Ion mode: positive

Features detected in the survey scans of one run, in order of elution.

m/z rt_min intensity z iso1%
213.155 7.15 1.4e1 - -
149.134 7.16 3.3e1 - -
130.003 7.16 7.1e0 - -
156.969 7.17 1.4e1 - -
137.985 7.17 1.2e1 - -
325.102 7.17 7.3e0 - -
140.998 7.17 7.1e0 - -
365.138 7.18 3.1e1 - -
111.522 7.18 1.7e1 - -
102.093 7.20 1.9e1 - -
139.985 7.25 1.9e1 - -
184.983 7.25 1.1e1 - -
258.885 7.25 8.1e0 - -
186.958 7.26 5.4e1 - -
111.986 7.26 2.6e1 - -
159.966 7.26 1.7e1 - -
128.951 7.27 5.5e1 - -
143.958 7.29 1.7e1 - -
115.970 7.30 1.8e1 - -
169.977 7.30 1.5e1 - -
112.522 7.30 1.0e1 - -
142.960 7.30 7.1e0 - -
145.930 7.31 1.4e1 - -
275.893 7.32 7.1e0 - -
111.522 7.33 1.4e1 - -
201.013 7.37 1.3e1 - -
100.511 7.37 1.7e1 - -
113.014 7.37 9.1e0 - -
102.013 7.38 7.1e0 - -
110.018 7.40 3.0e1 - -
145.933 7.40 1.9e1 - -
111.519 7.42 1.6e1 - -
112.959 7.43 1.8e1 - -
130.004 7.43 9.1e0 - -
115.965 7.44 2.4e1 - -
258.885 7.45 1.3e1 - -
114.972 7.46 1.2e1 - -
165.982 7.46 9.1e0 - -
158.007 7.47 1.4e1 - -
111.983 7.48 2.6e1 - -
159.967 7.48 1.4e1 - -
165.129 7.50 2.7e1 - -
323.089 7.50 1.6e1 - -
149.955 7.50 9.1e0 - -
100.508 7.51 2.2e1 - -
112.963 7.51 1.7e1 - -
171.993 7.51 1.5e1 - -
112.519 7.51 8.1e0 - -
110.019 7.52 3.1e1 - -
185.980 7.52 9.5e0 - -
147.120 7.53 2.3e1 - -
717.410 7.54 2.1e1 - -
241.888 7.54 1.5e1 - -
613.304 7.54 8.1e0 - -
267.068 7.55 2.4e1 - -
149.135 7.56 4.8e1 - -
278.220 7.56 2.4e1 - -
143.966 7.56 1.7e1 - -
426.183 7.56 1.1e1 - -
113.014 7.56 8.9e0 - -
719.411 7.56 8.1e0 - -
305.097 7.57 8.1e0 - -
151.112 7.57 8.1e0 - -
171.105 7.57 8.1e0 - -
186.962 7.58 5.2e1 - -
384.156 7.58 7.1e0 - -
387.168 7.59 2.9e1 - -
169.981 7.59 2.1e1 - -
177.129 7.59 1.5e1 - -
114.972 7.60 1.5e1 - -
112.958 7.61 1.4e1 - -
714.396 7.64 4.5e1 - -
301.260 7.64 1.0e1 - -
133.102 7.64 1.5e1 - -
483.247 7.65 3.7e1 - -
162.141 7.66 2.1e1 - -
119.088 7.67 1.8e1 - -
137.132 7.68 1.3e1 - -
107.082 7.68 7.1e0 - -
201.010 7.69 1.5e1 - -
145.926 7.70 1.0e1 - -
271.088 7.70 4.3e1 - -
159.968 7.71 1.5e1 - -
143.956 7.71 1.1e1 - -
297.106 7.71 1.1e1 - -
156.968 7.71 9.1e0 - -
121.102 7.72 1.4e1 - -
483.238 7.73 3.5e1 - -
137.135 7.73 1.2e1 - -
112.019 7.74 3.6e1 - -
133.105 7.75 1.1e1 - -
201.007 7.78 1.5e1 - -
117.937 7.78 1.1e1 - -
100.511 7.79 1.6e1 - -
117.961 7.79 1.2e1 - -
258.893 7.80 1.1e1 - -
113.022 7.80 7.1e0 - -
102.093 7.81 1.6e1 - -
112.519 7.81 7.1e0 - -
169.978 7.81 2.1e1 - -
186.959 7.84 4.7e1 - -
241.886 7.84 1.7e1 - -
112.017 7.86 4.6e1 - -
140.997 7.86 7.1e0 - -
100.509 7.88 1.9e1 - -
602.353 7.88 1.7e1 - -
139.988 7.89 2.3e1 - -
531.306 7.90 3.6e1 1 28
185.989 7.90 1.2e1 - -
568.339 7.91 2.5e1 - -
513.285 7.91 1.2e1 - -
301.254 7.91 4.4e1 1 23
115.966 7.91 2.7e1 1 11
513.300 7.91 1.4e1 - -
608.313 7.91 7.1e0 - -
112.516 7.92 1.0e1 - -
145.954 7.92 8.5e0 - -
142.962 7.93 1.0e1 - -
550.307 7.94 4.8e1 - -
638.252 7.94 4.5e1 - -
111.982 7.94 2.7e1 - -
145.928 7.96 1.4e1 - -
529.287 7.96 9.1e0 - -
552.337 7.96 8.1e0 - -
583.305 7.96 7.1e0 - -
112.962 7.97 1.8e1 - -
639.256 7.97 3.1e1 - -
159.969 7.97 1.6e1 - -
682.292 7.98 1.0e1 - -
567.316 8.00 4.8e1 - -
110.017 8.00 3.3e1 - -
531.287 8.00 2.6e1 - -
243.884 8.00 7.1e0 - -
137.989 8.01 9.9e0 - -
169.978 8.03 2.2e1 - -
100.510 8.03 2.0e1 - -
117.960 8.03 1.1e1 - -
302.268 8.03 8.1e0 - -
143.961 8.07 1.7e1 - -
102.014 8.07 7.4e0 - -
169.974 8.08 1.7e1 - -
241.891 8.08 1.9e1 - -
159.966 8.08 1.1e1 - -
115.967 8.09 2.0e1 - -
258.894 8.09 1.5e1 - -
129.963 8.09 7.1e0 - -
145.938 8.12 1.8e1 - -
111.521 8.12 1.5e1 - -
111.984 8.13 3.2e1 - -
241.884 8.13 2.1e1 - -
112.518 8.14 1.0e1 - -
201.010 8.15 1.8e1 - -
114.971 8.15 1.8e1 - -
149.021 8.15 8.1e0 - -
158.004 8.17 1.7e1 - -
102.093 8.18 1.8e1 - -
153.987 8.18 1.1e1 - -
303.880 8.19 8.1e0 - -
100.014 8.19 1.2e1 - -
169.981 8.20 2.0e1 - -
112.958 8.20 2.0e1 - -
156.972 8.20 1.9e1 - -
113.019 8.20 8.1e0 - -
171.993 8.23 1.6e1 - -
258.891 8.24 1.6e1 - -
117.942 8.24 1.2e1 - -
112.522 8.24 9.1e0 - -
117.962 8.24 9.1e0 - -
114.975 8.26 1.1e1 - -
130.012 8.26 1.0e1 - -
113.012 8.26 1.0e1 - -
243.879 8.26 7.1e0 - -
228.200 8.29 2.4e1 - -
111.517 8.29 1.4e1 - -
165.984 8.32 9.1e0 - -
140.960 8.34 1.0e1 - -
159.966 8.35 1.6e1 - -
110.518 8.35 7.9e0 - -
117.968 8.35 7.3e0 - -
110.019 8.36 3.8e1 - -
171.991 8.36 1.7e1 - -
139.991 8.37 1.9e1 - -
137.985 8.37 7.9e0 - -
201.005 8.39 1.6e1 - -
159.969 8.39 1.6e1 - -
112.954 8.39 1.0e1 - -
100.012 8.39 8.1e0 - -
154.995 8.40 3.1e1 - -
115.971 8.40 2.2e1 - -
145.928 8.40 1.2e1 - -
130.010 8.40 8.1e0 - -
102.093 8.41 2.1e1 - -
143.960 8.41 1.9e1 - -
100.013 8.43 1.0e1 - -
186.958 8.44 5.5e1 - -
169.984 8.44 1.8e1 - -
182.983 8.45 2.7e1 - -
165.987 8.45 7.5e0 - -
145.934 8.46 2.2e1 - -
112.959 8.46 1.9e1 - -
201.012 8.46 1.5e1 - -
112.520 8.47 8.1e0 - -
149.953 8.47 7.1e0 - -
111.983 8.48 2.1e1 - -
100.510 8.49 2.6e1 - -
169.980 8.49 2.1e1 - -
208.940 8.49 7.1e0 - -
158.004 8.51 1.5e1 - -
159.969 8.52 2.2e1 - -
171.995 8.52 1.3e1 - -
138.979 8.53 7.1e0 - -
100.013 8.55 8.1e0 - -
243.893 8.56 1.1e1 - -
139.993 8.57 2.0e1 - -
101.511 8.57 7.1e0 - -
258.890 8.57 1.9e1 - -
143.965 8.58 1.2e1 - -
265.105 8.58 7.1e0 - -
139.985 8.61 2.3e1 - -
100.016 8.61 9.1e0 - -
154.995 8.62 3.0e1 - -
201.010 8.62 1.7e1 - -
112.520 8.63 1.0e1 - -
156.966 8.63 1.1e1 - -
303.891 8.65 1.4e1 - -
143.964 8.66 1.9e1 - -
186.959 8.67 5.1e1 - -
131.968 8.68 7.3e0 - -
126.966 8.68 7.1e0 - -
159.967 8.70 1.6e1 - -
100.011 8.70 7.1e0 - -
117.960 8.71 1.9e1 - -
145.957 8.74 1.1e1 - -
130.006 8.74 8.1e0 - -
171.998 8.75 1.5e1 - -
182.984 8.76 3.1e1 - -
100.510 8.76 3.0e1 - -
158.008 8.77 1.2e1 - -
145.939 8.78 2.0e1 - -
102.087 8.79 1.1e1 - -
113.018 8.80 1.1e1 - -
117.938 8.80 1.0e1 - -
101.508 8.80 7.1e0 - -
142.962 8.81 8.2e0 - -
100.014 8.83 1.2e1 - -
102.011 8.83 8.1e0 - -
140.961 8.85 7.1e0 - -
102.093 8.86 1.9e1 - -
142.989 8.86 1.2e1 - -
126.961 8.86 9.1e0 - -
241.888 8.87 2.4e1 1 23
185.990 8.87 1.2e1 - -
154.996 8.90 3.2e1 - -
111.985 8.91 2.8e1 - -
112.517 8.91 1.0e1 - -
182.982 8.92 2.8e1 - -
186.962 8.93 5.3e1 - -
114.971 8.93 9.8e0 - -
159.969 8.94 1.7e1 - -
236.937 8.94 9.1e0 - -
138.984 8.96 8.3e0 - -
115.967 8.97 2.9e1 - -
149.961 8.97 1.2e1 - -
117.956 8.97 1.0e1 - -
100.012 8.97 9.9e0 - -
110.519 8.97 9.1e0 - -
143.966 8.98 2.0e1 - -
258.890 8.98 1.7e1 - -
165.990 8.98 1.1e1 - -
172.000 8.99 1.5e1 - -
139.991 9.00 2.6e1 - -
169.975 9.01 1.5e1 1 21
112.519 9.01 1.4e1 - -
140.989 9.01 9.1e0 - -
111.519 9.02 2.1e1 - -
142.962 9.02 1.2e1 - -
100.017 9.03 8.1e0 - -
121.066 9.04 4.8e1 - -
474.255 9.04 4.7e1 1 33
201.013 9.04 1.5e1 - -
113.018 9.04 1.3e1 - -
389.199 9.05 1.8e1 - -
112.959 9.05 1.4e1 - -
404.212 9.06 5.3e1 - -
267.124 9.06 3.6e1 - -
405.210 9.06 1.1e1 - -
268.132 9.07 1.1e1 - -
122.080 9.07 9.1e0 - -
488.117 9.07 7.1e0 - -
487.106 9.08 1.3e1 - -
143.957 9.09 1.8e1 - -
425.144 9.10 2.6e1 - -
145.926 9.10 1.0e1 - -
267.130 9.11 2.8e1 - -
147.065 9.11 9.1e0 - -
149.952 9.11 8.1e0 - -
159.969 9.12 1.9e1 - -
156.968 9.12 1.0e1 - -
488.271 9.12 1.4e1 - -
165.988 9.14 1.0e1 - -
404.209 9.16 2.9e1 - -
419.230 9.16 2.8e1 - -
171.995 9.17 1.5e1 - -
389.183 9.18 1.6e1 - -
277.183 9.18 1.0e1 - -
425.138 9.18 1.6e1 - -
113.015 9.18 1.0e1 - -
790.387 9.18 9.8e0 - -
241.891 9.19 2.1e1 - -
102.094 9.19 1.9e1 - -
488.278 9.19 1.2e1 - -
139.990 9.20 2.9e1 - -
474.259 9.22 3.8e1 - -
111.521 9.23 2.3e1 - -
245.882 9.24 8.1e0 - -
137.995 9.24 7.1e0 - -
201.015 9.25 1.8e1 - -
137.981 9.25 1.2e1 - -
113.015 9.25 1.1e1 - -
117.967 9.25 9.9e0 - -
243.891 9.26 1.2e1 - -
182.986 9.27 2.3e1 - -
185.988 9.27 1.2e1 - -
142.962 9.28 9.2e0 - -
114.967 9.29 8.1e0 - -
176.971 9.29 8.1e0 - -
169.980 9.29 1.8e1 - -
153.991 9.31 7.1e0 - -
112.518 9.32 1.3e1 - -
101.509 9.32 9.1e0 - -
158.001 9.33 1.6e1 - -
145.933 9.34 1.5e1 - -
184.987 9.34 1.9e1 - -
144.982 9.35 7.3e0 - -
115.967 9.39 2.5e1 - -
111.518 9.39 2.1e1 - -
130.969 9.39 5.5e1 - -
154.994 9.39 3.9e1 - -
114.971 9.40 1.1e1 - -
201.007 9.41 1.7e1 - -
139.990 9.43 2.4e1 - -
113.015 9.43 1.3e1 - -
143.961 9.44 2.1e1 - -
130.008 9.44 7.1e0 - -
147.964 9.45 8.1e0 - -
100.017 9.45 7.1e0 - -
111.981 9.46 1.7e1 - -
111.522 9.48 2.4e1 - -
117.959 9.49 1.1e1 - -
185.986 9.52 1.1e1 - -
110.519 9.52 9.1e0 - -
100.509 9.53 3.3e1 - -
139.990 9.54 2.5e1 - -
158.002 9.54 1.6e1 - -
241.888 9.55 2.8e1 - -
155.001 9.56 2.5e1 - -
112.521 9.56 1.4e1 - -
113.018 9.56 1.3e1 - -
184.987 9.57 1.8e1 - -
182.986 9.58 2.8e1 - -
303.887 9.58 1.1e1 - -
111.984 9.59 2.4e1 - -
243.880 9.59 7.1e0 - -
149.960 9.60 9.1e0 - -
159.966 9.61 1.6e1 - -
155.001 9.63 2.4e1 - -
169.982 9.64 1.8e1 - -
115.965 9.65 2.4e1 - -
100.010 9.65 1.1e1 - -
117.956 9.66 1.4e1 - -
114.973 9.68 1.1e1 - -
156.992 9.68 9.1e0 - -
185.987 9.71 1.3e1 - -
186.958 9.72 4.5e1 - -
153.977 9.72 9.1e0 - -
169.980 9.72 1.5e1 - -
101.014 9.72 7.7e0 - -
115.964 9.74 2.1e1 - -
145.933 9.74 1.5e1 - -
199.991 9.76 8.1e0 - -
147.965 9.78 8.1e0 - -
112.964 9.79 1.8e1 - -
117.959 9.79 1.2e1 - -
143.962 9.80 2.5e1 - -
241.885 9.81 2.0e1 - -
142.967 9.81 1.2e1 - -
243.886 9.81 7.1e0 - -
158.004 9.82 1.4e1 - -
112.521 9.82 1.3e1 - -
100.014 9.83 1.3e1 - -
159.974 9.83 1.2e1 - -
184.986 9.84 2.5e1 - -
145.934 9.84 1.6e1 - -
114.971 9.85 1.1e1 - -
101.508 9.86 9.1e0 - -
102.016 9.87 8.1e0 - -
115.968 9.88 3.0e1 - -
113.015 9.88 1.2e1 - -
258.896 9.89 1.4e1 - -
186.958 9.91 4.0e1 - -
